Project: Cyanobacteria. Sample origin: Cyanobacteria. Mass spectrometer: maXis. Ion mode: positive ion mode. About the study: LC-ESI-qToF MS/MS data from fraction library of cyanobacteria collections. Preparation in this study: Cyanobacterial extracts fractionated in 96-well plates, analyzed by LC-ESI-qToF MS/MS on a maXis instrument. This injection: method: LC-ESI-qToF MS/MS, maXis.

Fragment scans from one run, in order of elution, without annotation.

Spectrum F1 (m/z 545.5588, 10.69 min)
{"mz": [153.166, 165.982, 193.053, 226.949, 279.188, 289.245, 298.169, 320.869, 435.259, 543.368], "relInt": [82, 74, 75, 82, 100, 74, 87, 75, 87, 75]}

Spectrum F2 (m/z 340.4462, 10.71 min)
{"mz": [127.979, 135.117, 142.119, 199.187, 256.261, 298.310, 304.344, 321.306, 336.864, 338.345], "relInt": [42, 36, 27, 31, 30, 29, 31, 54, 29, 100]}

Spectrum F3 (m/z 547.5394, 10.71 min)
{"mz": [165.096, 214.150, 250.875, 280.270, 319.158, 333.178, 481.318, 482.348, 544.887, 545.415], "relInt": [9, 11, 10, 12, 10, 9, 9, 10, 14, 100]}

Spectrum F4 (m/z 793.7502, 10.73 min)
{"mz": [135.085, 158.992, 320.856, 362.925, 388.853, 472.242, 571.754, 709.385, 790.470, 791.509], "relInt": [60, 75, 100, 75, 92, 59, 67, 59, 93, 87]}

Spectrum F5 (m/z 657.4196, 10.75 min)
{"mz": [524.824, 579.215, 581.216, 607.213, 608.212, 609.211, 639.234, 640.240, 641.240, 655.456], "relInt": [17, 80, 23, 63, 24, 26, 100, 47, 53, 17]}

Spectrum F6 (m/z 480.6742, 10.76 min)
{"mz": [116.106, 237.237, 242.282, 256.262, 256.299, 320.125, 441.326, 442.304, 447.391, 477.346], "relInt": [39, 58, 47, 100, 43, 44, 57, 61, 47, 42]}

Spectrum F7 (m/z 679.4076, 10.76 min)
{"mz": [336.926, 438.498, 548.231, 584.243, 599.267, 611.224, 619.209, 620.208, 621.201, 677.493], "relInt": [56, 50, 53, 85, 55, 53, 59, 47, 73, 100]}

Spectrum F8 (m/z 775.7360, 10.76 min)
{"mz": [185.141, 226.952, 438.501, 439.508, 491.288, 494.561, 495.566, 517.321, 771.485, 772.529], "relInt": [49, 73, 47, 66, 55, 56, 52, 45, 72, 100]}

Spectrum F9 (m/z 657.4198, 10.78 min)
{"mz": [158.965, 521.199, 522.486, 579.215, 580.215, 581.214, 607.208, 608.216, 639.239, 640.245], "relInt": [27, 23, 30, 63, 35, 26, 45, 24, 100, 47]}

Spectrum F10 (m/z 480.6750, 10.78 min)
{"mz": [165.095, 242.280, 256.297, 257.277, 263.149, 285.306, 285.336, 332.213, 441.297, 444.311], "relInt": [71, 88, 62, 64, 62, 61, 63, 68, 100, 79]}

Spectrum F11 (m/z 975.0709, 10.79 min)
{"mz": [226.946, 430.924, 438.503, 494.566, 495.567, 498.903, 770.854, 971.531, 971.655, 972.653], "relInt": [24, 20, 18, 100, 34, 18, 13, 13, 34, 25]}

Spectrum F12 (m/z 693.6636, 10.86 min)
{"mz": [202.078, 226.948, 371.160, 455.290, 652.412, 661.446, 690.424, 690.485, 690.786, 691.466], "relInt": [47, 87, 47, 70, 50, 100, 52, 58, 66, 94]}

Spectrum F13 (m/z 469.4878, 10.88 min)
{"mz": [268.961, 297.238, 336.926, 400.221, 401.959, 414.234, 466.533, 467.065, 467.322, 467.537], "relInt": [7, 6, 8, 6, 7, 6, 100, 6, 13, 72]}

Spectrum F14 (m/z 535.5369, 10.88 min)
{"mz": [279.201, 284.298, 285.298, 395.320, 438.487, 469.365, 470.376, 511.657, 533.336, 533.377], "relInt": [28, 27, 27, 22, 21, 100, 47, 22, 21, 23]}

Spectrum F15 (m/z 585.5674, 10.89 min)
{"mz": [146.120, 164.213, 279.186, 337.167, 338.169, 447.899, 532.230, 554.281, 582.410, 582.905], "relInt": [23, 23, 33, 26, 24, 26, 24, 27, 100, 38]}

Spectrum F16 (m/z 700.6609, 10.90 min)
{"mz": [158.964, 226.950, 362.923, 430.914, 431.918, 444.269, 498.901, 566.893, 697.521, 698.489], "relInt": [30, 100, 30, 87, 19, 52, 41, 27, 20, 23]}

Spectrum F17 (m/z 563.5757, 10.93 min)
{"mz": [158.965, 217.192, 226.952, 279.191, 294.935, 295.940, 362.926, 430.913, 527.275, 561.408], "relInt": [40, 21, 100, 24, 20, 17, 98, 100, 21, 64]}

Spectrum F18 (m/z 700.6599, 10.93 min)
{"mz": [158.964, 226.952, 279.198, 362.928, 430.916, 444.273, 498.902, 563.428, 566.878, 698.477], "relInt": [29, 48, 25, 59, 100, 38, 50, 85, 29, 39]}

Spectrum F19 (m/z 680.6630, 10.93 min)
{"mz": [343.131, 424.283, 425.290, 465.250, 547.338, 611.416, 677.464, 678.430, 678.484, 678.525], "relInt": [31, 100, 65, 34, 35, 29, 37, 40, 89, 35]}

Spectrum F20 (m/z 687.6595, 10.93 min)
{"mz": [189.094, 203.186, 245.223, 330.215, 337.336, 397.369, 616.418, 643.353, 684.435, 685.435], "relInt": [15, 12, 12, 13, 12, 12, 13, 12, 14, 100]}

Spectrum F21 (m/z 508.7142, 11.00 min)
{"mz": [184.895, 226.952, 236.242, 256.293, 270.311, 453.789, 505.387, 506.354, 506.384, 506.552], "relInt": [72, 84, 39, 42, 47, 45, 51, 73, 71, 100]}

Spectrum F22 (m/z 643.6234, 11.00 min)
{"mz": [226.949, 301.173, 357.189, 531.315, 577.441, 608.921, 640.443, 640.944, 641.447, 641.939], "relInt": [14, 10, 7, 10, 8, 7, 100, 64, 54, 13]}

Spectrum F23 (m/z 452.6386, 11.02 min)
{"mz": [170.109, 218.919, 240.901, 264.109, 385.170, 419.752, 449.338, 450.296, 450.353, 450.756], "relInt": [56, 62, 100, 56, 72, 62, 66, 61, 77, 74]}

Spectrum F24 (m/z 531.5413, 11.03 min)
{"mz": [157.091, 158.961, 226.949, 275.200, 279.192, 491.009, 493.370, 528.547, 529.196, 529.380], "relInt": [30, 48, 100, 45, 58, 30, 47, 34, 31, 37]}

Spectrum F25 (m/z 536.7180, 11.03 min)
{"mz": [241.268, 256.261, 264.265, 284.297, 300.286, 364.172, 470.043, 492.546, 533.417, 534.583], "relInt": [47, 79, 100, 86, 49, 50, 48, 51, 60, 84]}

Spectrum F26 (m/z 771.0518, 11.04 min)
{"mz": [158.963, 226.951, 294.939, 362.927, 430.911, 498.902, 566.895, 634.875, 767.528, 769.533], "relInt": [12, 100, 14, 39, 26, 21, 24, 13, 14, 20]}

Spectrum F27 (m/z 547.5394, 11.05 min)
{"mz": [158.962, 226.949, 279.194, 381.028, 530.450, 544.509, 544.543, 545.369, 545.413, 545.550], "relInt": [23, 39, 35, 20, 21, 23, 23, 36, 100, 27]}

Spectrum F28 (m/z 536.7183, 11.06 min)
{"mz": [109.102, 233.117, 264.270, 280.262, 284.295, 520.512, 520.579, 533.398, 534.431, 534.591], "relInt": [33, 34, 96, 50, 52, 69, 82, 44, 39, 100]}

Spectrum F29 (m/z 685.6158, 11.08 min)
{"mz": [152.084, 190.011, 226.950, 395.209, 472.912, 564.767, 682.637, 682.675, 683.440, 683.502], "relInt": [50, 43, 75, 44, 44, 50, 50, 51, 100, 47]}

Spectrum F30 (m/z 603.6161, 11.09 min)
{"mz": [158.987, 275.180, 301.176, 345.282, 461.357, 519.330, 584.519, 600.432, 601.432, 601.689], "relInt": [25, 32, 24, 25, 46, 28, 45, 100, 82, 29]}

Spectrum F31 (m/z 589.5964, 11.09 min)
{"mz": [156.074, 165.124, 184.887, 191.175, 259.133, 282.276, 301.293, 494.559, 534.592, 587.419], "relInt": [37, 34, 43, 32, 33, 35, 33, 47, 37, 100]}

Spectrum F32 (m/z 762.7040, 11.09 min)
{"mz": [187.036, 226.949, 362.924, 434.281, 478.272, 479.263, 505.344, 522.590, 673.573, 760.517], "relInt": [46, 50, 65, 63, 100, 53, 54, 49, 55, 53]}

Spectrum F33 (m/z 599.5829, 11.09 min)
{"mz": [158.962, 171.065, 226.949, 279.192, 343.230, 362.923, 487.309, 596.404, 597.386, 597.643], "relInt": [82, 38, 100, 69, 43, 82, 50, 39, 55, 44]}

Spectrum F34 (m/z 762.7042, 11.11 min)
{"mz": [226.952, 343.031, 478.270, 480.273, 494.566, 522.596, 693.494, 758.554, 760.480, 760.634], "relInt": [88, 44, 76, 96, 44, 56, 46, 56, 66, 100]}

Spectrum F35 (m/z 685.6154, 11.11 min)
{"mz": [158.965, 179.105, 226.949, 344.230, 402.805, 429.201, 682.490, 683.428, 683.481, 685.608], "relInt": [30, 29, 36, 28, 34, 29, 37, 100, 83, 29]}

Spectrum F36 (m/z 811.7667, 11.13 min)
{"mz": [147.122, 226.951, 301.087, 373.107, 497.307, 498.306, 569.331, 570.331, 809.532, 809.583], "relInt": [46, 100, 49, 81, 47, 69, 56, 44, 57, 47]}

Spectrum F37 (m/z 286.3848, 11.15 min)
{"mz": [123.119, 284.292, 284.327], "relInt": [41, 100, 78]}

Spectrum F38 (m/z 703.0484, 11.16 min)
{"mz": [158.964, 221.115, 226.950, 227.951, 430.912, 445.279, 498.901, 653.541, 685.495, 701.485], "relInt": [23, 13, 100, 19, 55, 19, 13, 13, 16, 28]}

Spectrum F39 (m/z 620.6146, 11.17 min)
{"mz": [226.952, 249.145, 348.249, 455.321, 490.511, 522.604, 536.314, 617.445, 617.455, 618.471], "relInt": [44, 26, 84, 27, 27, 50, 25, 59, 100, 64]}

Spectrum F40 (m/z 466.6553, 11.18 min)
{"mz": [226.242, 226.950, 242.281, 264.930, 354.820, 377.220, 403.072, 436.486, 453.756, 464.522], "relInt": [41, 77, 81, 37, 45, 37, 36, 39, 50, 100]}

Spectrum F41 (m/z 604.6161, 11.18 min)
{"mz": [106.947, 226.953, 243.170, 252.874, 255.230, 337.149, 347.220, 348.251, 519.337, 602.513], "relInt": [55, 50, 45, 56, 53, 49, 100, 45, 47, 76]}

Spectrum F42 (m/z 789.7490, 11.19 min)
{"mz": [226.945, 295.115, 362.923, 377.270, 526.398, 728.443, 785.541, 786.526, 787.485, 787.536], "relInt": [94, 67, 63, 61, 66, 64, 100, 68, 83, 63]}

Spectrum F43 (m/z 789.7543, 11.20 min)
{"mz": [226.951, 227.958, 343.245, 387.883, 508.583, 701.558, 786.543, 786.590, 787.527, 787.567], "relInt": [76, 69, 59, 62, 60, 67, 63, 93, 100, 77]}

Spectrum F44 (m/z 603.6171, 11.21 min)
{"mz": [111.116, 226.950, 265.138, 293.218, 362.927, 517.357, 535.401, 600.435, 601.445, 601.500], "relInt": [30, 41, 30, 31, 35, 30, 37, 40, 100, 31]}

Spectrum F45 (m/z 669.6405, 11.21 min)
{"mz": [158.960, 195.085, 226.952, 263.236, 345.860, 418.257, 430.915, 666.492, 667.418, 667.469], "relInt": [45, 35, 100, 36, 35, 42, 60, 65, 42, 45]}

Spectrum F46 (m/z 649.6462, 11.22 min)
{"mz": [226.950, 306.886, 363.231, 438.492, 547.367, 580.454, 646.461, 646.494, 646.542, 647.447], "relInt": [32, 21, 24, 21, 24, 36, 44, 38, 21, 100]}

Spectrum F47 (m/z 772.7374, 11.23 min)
{"mz": [158.962, 226.951, 362.924, 488.293, 498.903, 516.328, 517.330, 696.523, 740.510, 770.535], "relInt": [43, 100, 42, 46, 52, 79, 46, 36, 38, 36]}

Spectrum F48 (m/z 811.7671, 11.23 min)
{"mz": [146.118, 291.191, 313.272, 425.181, 497.305, 498.307, 681.415, 682.420, 793.541, 807.569], "relInt": [12, 11, 11, 11, 23, 11, 100, 46, 11, 13]}

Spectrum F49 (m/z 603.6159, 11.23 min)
{"mz": [226.951, 265.136, 321.212, 343.333, 362.931, 371.168, 467.210, 482.572, 600.425, 601.442], "relInt": [70, 49, 56, 47, 77, 50, 49, 50, 77, 100]}

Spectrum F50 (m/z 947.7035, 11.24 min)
{"mz": [226.950, 264.927, 362.920, 430.912, 494.563, 495.569, 526.560, 681.426, 811.554, 944.644], "relInt": [30, 15, 36, 18, 100, 21, 16, 22, 42, 19]}

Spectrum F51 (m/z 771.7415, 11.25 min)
{"mz": [158.962, 226.950, 362.924, 488.297, 498.900, 501.024, 516.326, 517.329, 566.885, 634.883], "relInt": [24, 100, 22, 17, 15, 14, 20, 17, 44, 14]}

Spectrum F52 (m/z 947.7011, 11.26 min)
{"mz": [184.903, 226.951, 469.380, 494.566, 495.569, 498.915, 522.593, 524.597, 943.551, 945.695], "relInt": [13, 26, 14, 100, 53, 12, 19, 13, 12, 13]}

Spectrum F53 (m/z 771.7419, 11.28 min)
{"mz": [226.950, 362.924, 430.916, 498.902, 522.596, 566.893, 567.896, 634.881, 768.522, 769.530], "relInt": [100, 43, 40, 91, 40, 85, 31, 39, 29, 53]}

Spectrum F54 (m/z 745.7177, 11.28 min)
{"mz": [149.130, 361.232, 409.254, 494.560, 522.597, 709.382, 710.371, 713.531, 714.531, 743.497], "relInt": [34, 39, 30, 49, 32, 100, 28, 64, 29, 28]}

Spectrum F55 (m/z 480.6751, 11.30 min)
{"mz": [90.976, 183.092, 252.217, 254.284, 256.298, 270.320, 285.300, 433.520, 437.272, 477.397], "relInt": [56, 60, 51, 60, 69, 100, 57, 53, 55, 52]}

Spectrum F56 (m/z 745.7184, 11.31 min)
{"mz": [147.115, 494.568, 495.568, 704.463, 705.458, 709.383, 742.424, 742.489, 742.552, 743.513], "relInt": [47, 46, 45, 88, 73, 100, 33, 33, 46, 44]}

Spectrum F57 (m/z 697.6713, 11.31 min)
{"mz": [158.965, 226.951, 283.109, 362.921, 411.259, 415.341, 445.284, 498.893, 566.899, 633.433], "relInt": [54, 100, 45, 38, 37, 45, 52, 61, 47, 52]}

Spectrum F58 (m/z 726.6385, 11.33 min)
{"mz": [392.223, 458.204, 460.195, 489.427, 685.436, 686.435, 687.451, 723.540, 724.646, 724.686], "relInt": [18, 46, 20, 19, 100, 37, 21, 18, 25, 20]}

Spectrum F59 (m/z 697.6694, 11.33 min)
{"mz": [226.951, 226.994, 311.287, 362.933, 368.892, 430.914, 498.903, 572.506, 665.914, 695.488], "relInt": [100, 22, 29, 53, 24, 72, 52, 24, 22, 41]}

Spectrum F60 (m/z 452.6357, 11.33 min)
{"mz": [97.098, 115.897, 175.112, 228.231, 256.267, 257.269, 283.320, 284.292, 367.998, 385.192], "relInt": [59, 69, 67, 100, 62, 56, 59, 61, 53, 54]}

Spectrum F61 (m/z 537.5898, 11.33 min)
{"mz": [111.119, 200.954, 252.127, 262.252, 520.577, 534.422, 534.563, 534.593, 535.332, 535.418], "relInt": [29, 43, 41, 55, 40, 55, 40, 40, 30, 100]}

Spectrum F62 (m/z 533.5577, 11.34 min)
{"mz": [136.118, 147.096, 226.951, 251.122, 270.318, 280.263, 284.294, 530.530, 531.346, 531.383], "relInt": [16, 16, 34, 100, 17, 22, 23, 23, 18, 38]}

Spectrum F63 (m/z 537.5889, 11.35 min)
{"mz": [251.123, 283.317, 284.294, 285.303, 422.795, 430.918, 444.219, 471.793, 534.421, 535.403], "relInt": [33, 26, 60, 38, 26, 25, 29, 35, 59, 100]}

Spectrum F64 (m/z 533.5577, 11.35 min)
{"mz": [226.952, 241.980, 251.125, 281.268, 284.296, 471.788, 518.488, 531.351, 531.393, 531.526], "relInt": [100, 39, 53, 54, 69, 50, 43, 49, 52, 53]}

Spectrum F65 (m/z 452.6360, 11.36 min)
{"mz": [102.094, 188.828, 228.231, 228.269, 277.304, 335.223, 383.027, 433.325, 449.368, 450.355], "relInt": [69, 71, 100, 63, 74, 64, 82, 63, 67, 65]}

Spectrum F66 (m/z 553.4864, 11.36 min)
{"mz": [264.261, 441.215, 497.276, 498.284, 499.287, 532.477, 550.627, 551.357, 551.438, 551.630], "relInt": [7, 11, 100, 28, 13, 6, 21, 14, 13, 9]}

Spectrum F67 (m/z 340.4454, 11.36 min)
{"mz": [110.097, 143.012, 149.979, 171.156, 179.084, 242.249, 274.785, 297.977, 316.076, 338.338], "relInt": [62, 64, 58, 55, 64, 72, 57, 58, 54, 100]}

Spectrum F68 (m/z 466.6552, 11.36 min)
{"mz": [157.046, 158.965, 186.134, 214.226, 226.256, 284.819, 296.332, 329.683, 451.212, 464.512], "relInt": [71, 90, 80, 78, 76, 75, 73, 80, 95, 100]}

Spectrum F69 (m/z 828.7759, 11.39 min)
{"mz": [158.961, 165.114, 189.165, 226.953, 412.290, 488.298, 530.268, 572.355, 797.519, 826.601], "relInt": [53, 47, 39, 88, 41, 52, 43, 100, 43, 44]}

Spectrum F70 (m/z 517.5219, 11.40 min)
{"mz": [147.045, 226.951, 243.942, 270.315, 279.193, 453.170, 514.531, 515.359, 515.400, 515.542], "relInt": [54, 82, 55, 68, 76, 52, 57, 88, 100, 69]}

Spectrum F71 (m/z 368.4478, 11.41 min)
{"mz": [219.111, 282.312, 283.317, 284.282, 303.189, 308.323, 311.199, 326.340, 326.376, 366.134], "relInt": [12, 100, 21, 11, 16, 14, 10, 36, 17, 14]}

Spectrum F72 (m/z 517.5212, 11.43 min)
{"mz": [189.167, 226.949, 243.938, 270.313, 279.188, 445.033, 474.466, 514.532, 515.378, 515.783], "relInt": [35, 38, 44, 47, 94, 35, 64, 36, 100, 35]}

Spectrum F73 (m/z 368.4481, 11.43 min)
{"mz": [181.054, 235.127, 247.223, 282.314, 283.318, 301.176, 308.331, 326.341, 326.823, 327.342], "relInt": [9, 8, 9, 100, 29, 13, 13, 46, 9, 21]}

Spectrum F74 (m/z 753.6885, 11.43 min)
{"mz": [158.962, 226.949, 709.377, 709.501, 710.500, 711.378, 750.504, 750.669, 751.515, 751.664], "relInt": [27, 63, 100, 50, 26, 64, 53, 28, 35, 32]}

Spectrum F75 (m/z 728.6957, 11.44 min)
{"mz": [428.263, 454.252, 477.334, 488.433, 659.454, 685.434, 686.438, 687.435, 726.454, 726.507], "relInt": [13, 13, 12, 13, 15, 100, 70, 25, 57, 14]}

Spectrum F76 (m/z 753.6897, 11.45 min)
{"mz": [226.948, 685.430, 709.383, 709.497, 710.380, 711.375, 712.392, 713.374, 750.506, 751.508], "relInt": [12, 14, 26, 21, 23, 22, 22, 15, 70, 100]}

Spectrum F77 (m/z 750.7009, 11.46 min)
{"mz": [226.948, 494.568, 709.380, 710.378, 711.380, 747.493, 747.850, 748.480, 748.529, 748.863], "relInt": [38, 38, 100, 50, 71, 33, 61, 46, 30, 32]}

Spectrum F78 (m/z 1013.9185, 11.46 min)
{"mz": [151.041, 169.049, 226.950, 270.982, 279.199, 320.852, 362.932, 446.907, 1010.558, 1011.750], "relInt": [45, 43, 100, 50, 46, 48, 50, 49, 43, 55]}

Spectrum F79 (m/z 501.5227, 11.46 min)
{"mz": [158.966, 184.889, 226.950, 294.943, 320.864, 321.883, 362.924, 430.907, 437.229, 499.363], "relInt": [7, 7, 100, 9, 8, 5, 16, 5, 4, 8]}

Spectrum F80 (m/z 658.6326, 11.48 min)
{"mz": [214.150, 226.954, 367.266, 524.825, 591.491, 592.502, 622.479, 654.512, 655.449, 656.483], "relInt": [46, 44, 39, 39, 82, 43, 87, 39, 100, 46]}

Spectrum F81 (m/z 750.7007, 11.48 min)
{"mz": [226.952, 488.434, 709.381, 710.385, 711.370, 712.391, 746.850, 747.479, 747.853, 748.479], "relInt": [25, 32, 100, 55, 35, 32, 45, 41, 53, 36]}

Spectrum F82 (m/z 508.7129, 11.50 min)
{"mz": [158.992, 226.952, 254.283, 362.927, 371.163, 469.329, 505.376, 506.414, 506.534, 506.564], "relInt": [30, 47, 43, 46, 59, 47, 40, 100, 38, 86]}

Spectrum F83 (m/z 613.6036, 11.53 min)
{"mz": [116.072, 161.134, 242.922, 295.197, 296.176, 548.472, 575.748, 582.408, 611.416, 611.931], "relInt": [16, 16, 16, 16, 19, 29, 17, 19, 100, 25]}

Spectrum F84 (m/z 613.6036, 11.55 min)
{"mz": [226.951, 408.194, 457.791, 548.463, 577.109, 582.411, 603.874, 611.422, 611.649, 611.920], "relInt": [32, 16, 15, 26, 14, 23, 16, 100, 18, 95]}

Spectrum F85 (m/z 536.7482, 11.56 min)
{"mz": [262.253, 264.263, 268.280, 270.318, 284.328, 301.172, 310.277, 501.403, 520.510, 534.513], "relInt": [100, 60, 40, 56, 48, 59, 35, 48, 54, 37]}

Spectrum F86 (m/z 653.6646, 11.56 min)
{"mz": [158.965, 226.958, 285.239, 447.898, 522.482, 523.490, 636.597, 650.474, 651.406, 651.492], "relInt": [37, 44, 27, 27, 37, 28, 34, 53, 29, 100]}

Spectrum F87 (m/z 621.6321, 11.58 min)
{"mz": [211.055, 226.945, 394.263, 407.279, 477.346, 478.361, 603.462, 604.475, 618.469, 619.459], "relInt": [51, 41, 36, 52, 31, 37, 29, 30, 69, 100]}

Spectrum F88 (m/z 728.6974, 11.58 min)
{"mz": [444.268, 472.302, 473.293, 685.432, 686.432, 687.442, 725.500, 725.632, 726.449, 726.512], "relInt": [21, 59, 21, 100, 49, 21, 49, 21, 31, 22]}

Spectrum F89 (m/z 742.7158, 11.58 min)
{"mz": [226.949, 444.265, 486.321, 487.315, 494.562, 504.450, 700.469, 738.653, 739.544, 740.666], "relInt": [87, 47, 100, 75, 56, 54, 47, 85, 46, 42]}

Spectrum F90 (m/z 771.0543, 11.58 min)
{"mz": [226.950, 362.927, 430.914, 566.880, 634.877, 767.507, 767.525, 768.511, 768.562, 769.540], "relInt": [100, 17, 21, 11, 20, 11, 16, 15, 15, 23]}

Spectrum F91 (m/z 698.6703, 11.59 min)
{"mz": [158.963, 226.952, 294.942, 362.926, 430.910, 566.872, 634.468, 634.910, 695.501, 696.503], "relInt": [27, 100, 26, 35, 53, 50, 30, 36, 41, 43]}

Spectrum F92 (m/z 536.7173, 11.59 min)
{"mz": [226.949, 264.264, 265.958, 280.264, 284.290, 404.920, 518.486, 520.545, 533.432, 534.559], "relInt": [40, 100, 39, 62, 58, 68, 42, 45, 40, 45]}

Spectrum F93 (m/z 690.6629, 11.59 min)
{"mz": [181.121, 281.144, 301.210, 621.469, 622.469, 673.451, 687.444, 687.491, 688.469, 688.768], "relInt": [20, 26, 26, 100, 41, 20, 22, 31, 24, 30]}

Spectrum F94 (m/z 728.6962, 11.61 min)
{"mz": [226.947, 456.835, 473.290, 685.429, 686.434, 687.440, 724.653, 725.510, 726.445, 726.500], "relInt": [18, 17, 17, 100, 49, 20, 16, 61, 24, 22]}

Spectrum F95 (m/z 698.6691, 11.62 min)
{"mz": [158.967, 226.950, 362.931, 430.863, 430.908, 498.902, 565.462, 566.880, 566.920, 696.474], "relInt": [43, 100, 34, 31, 83, 44, 25, 49, 31, 33]}

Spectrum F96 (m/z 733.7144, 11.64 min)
{"mz": [226.951, 362.921, 430.913, 474.431, 495.565, 498.895, 698.480, 698.992, 731.358, 731.518], "relInt": [75, 26, 100, 33, 30, 27, 51, 60, 25, 44]}

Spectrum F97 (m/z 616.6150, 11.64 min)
{"mz": [185.133, 277.176, 362.264, 381.301, 519.370, 519.428, 613.334, 613.437, 614.449, 614.882], "relInt": [26, 23, 72, 24, 38, 25, 29, 100, 71, 28]}

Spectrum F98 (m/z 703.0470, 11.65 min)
{"mz": [158.961, 226.950, 362.921, 430.912, 446.360, 498.898, 566.890, 698.986, 699.492, 701.498], "relInt": [24, 100, 37, 51, 17, 12, 24, 19, 14, 14]}

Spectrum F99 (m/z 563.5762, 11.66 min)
{"mz": [158.963, 226.953, 279.192, 294.939, 362.927, 430.915, 479.346, 493.395, 560.383, 561.402], "relInt": [24, 59, 23, 46, 100, 58, 17, 19, 19, 23]}

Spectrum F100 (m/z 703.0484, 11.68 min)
{"mz": [158.964, 226.951, 362.925, 430.916, 498.906, 698.993, 699.490, 700.505, 701.399, 701.504], "relInt": [34, 100, 30, 76, 20, 42, 53, 26, 23, 27]}

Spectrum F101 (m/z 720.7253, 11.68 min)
{"mz": [158.964, 185.042, 226.954, 447.902, 449.976, 474.422, 686.560, 717.466, 718.473, 718.819], "relInt": [33, 28, 30, 40, 29, 29, 26, 58, 42, 100]}

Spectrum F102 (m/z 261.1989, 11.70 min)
{"mz": [84.048, 221.145, 222.111, 259.146, 259.280], "relInt": [83, 68, 100, 87, 79]}

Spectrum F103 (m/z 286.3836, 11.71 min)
{"mz": [107.087, 155.174, 200.791, 216.922, 217.043, 239.206, 242.036, 284.205, 284.297, 284.330], "relInt": [27, 29, 27, 32, 28, 27, 29, 33, 24, 100]}

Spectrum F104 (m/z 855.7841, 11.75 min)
{"mz": [226.949, 243.944, 362.925, 430.913, 494.569, 795.532, 796.548, 822.532, 853.496, 853.589], "relInt": [98, 41, 61, 43, 37, 94, 100, 60, 32, 47]}

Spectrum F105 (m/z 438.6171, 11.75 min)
{"mz": [181.060, 182.076, 214.255, 286.319, 301.173, 371.163, 394.120, 396.418, 406.239, 420.438], "relInt": [68, 62, 93, 79, 63, 100, 69, 82, 72, 66]}

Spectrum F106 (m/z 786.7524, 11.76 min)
{"mz": [226.951, 430.927, 443.264, 516.329, 530.354, 583.873, 782.532, 783.498, 783.541, 784.543], "relInt": [79, 62, 59, 66, 87, 75, 59, 57, 100, 88]}

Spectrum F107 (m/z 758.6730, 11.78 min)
{"mz": [235.197, 362.927, 474.235, 488.302, 522.599, 722.506, 723.498, 755.529, 756.526, 756.633], "relInt": [59, 71, 62, 73, 59, 70, 89, 100, 81, 56]}

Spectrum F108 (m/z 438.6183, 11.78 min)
{"mz": [188.877, 226.956, 243.204, 301.176, 357.152, 367.815, 371.159, 372.950, 435.232, 437.061], "relInt": [72, 63, 56, 64, 62, 60, 100, 56, 59, 69]}

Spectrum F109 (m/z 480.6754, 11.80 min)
{"mz": [143.041, 226.057, 228.268, 253.270, 343.131, 415.199, 477.324, 478.273, 478.329, 478.527], "relInt": [78, 81, 74, 81, 98, 79, 100, 81, 84, 100]}

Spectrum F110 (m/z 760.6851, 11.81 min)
{"mz": [226.953, 435.278, 522.598, 673.577, 674.574, 697.110, 757.044, 757.483, 758.471, 758.563], "relInt": [54, 27, 100, 44, 35, 29, 43, 31, 76, 39]}

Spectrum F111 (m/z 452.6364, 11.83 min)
{"mz": [51.907, 158.965, 161.074, 187.037, 188.989, 226.248, 229.182, 351.253, 386.810, 394.210], "relInt": [22, 21, 21, 100, 35, 22, 21, 21, 21, 22]}

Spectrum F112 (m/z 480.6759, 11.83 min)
{"mz": [153.092, 263.155, 270.321, 272.796, 349.246, 441.305, 478.389, 478.441, 478.535, 478.824], "relInt": [82, 77, 84, 76, 81, 90, 100, 89, 87, 86]}

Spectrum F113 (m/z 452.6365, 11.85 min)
{"mz": [111.119, 187.032, 222.063, 223.096, 226.258, 228.959, 248.069, 254.289, 365.978, 372.823], "relInt": [87, 100, 69, 66, 63, 65, 74, 78, 68, 66]}

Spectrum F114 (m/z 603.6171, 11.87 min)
{"mz": [232.204, 249.145, 291.196, 346.210, 362.933, 430.909, 600.525, 601.446, 601.518, 601.597], "relInt": [25, 44, 30, 34, 32, 25, 30, 100, 46, 49]}

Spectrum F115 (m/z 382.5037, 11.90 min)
{"mz": [107.966, 116.053, 119.088, 130.122, 170.158, 172.884, 174.160, 313.126, 326.339, 328.315], "relInt": [65, 52, 58, 51, 57, 72, 70, 66, 100, 58]}

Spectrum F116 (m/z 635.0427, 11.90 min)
{"mz": [158.964, 226.952, 362.925, 430.912, 431.934, 498.903, 632.115, 632.487, 633.420, 633.483], "relInt": [68, 84, 99, 86, 18, 37, 13, 59, 25, 100]}

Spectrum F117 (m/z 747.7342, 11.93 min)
{"mz": [226.947, 494.566, 507.807, 709.380, 710.375, 743.537, 744.516, 744.837, 745.407, 745.549], "relInt": [22, 20, 19, 100, 29, 22, 25, 21, 20, 46]}

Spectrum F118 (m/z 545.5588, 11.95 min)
{"mz": [137.984, 279.192, 281.194, 481.255, 542.525, 543.267, 543.398, 543.444, 543.514, 543.567], "relInt": [23, 100, 33, 25, 23, 23, 40, 39, 32, 30]}
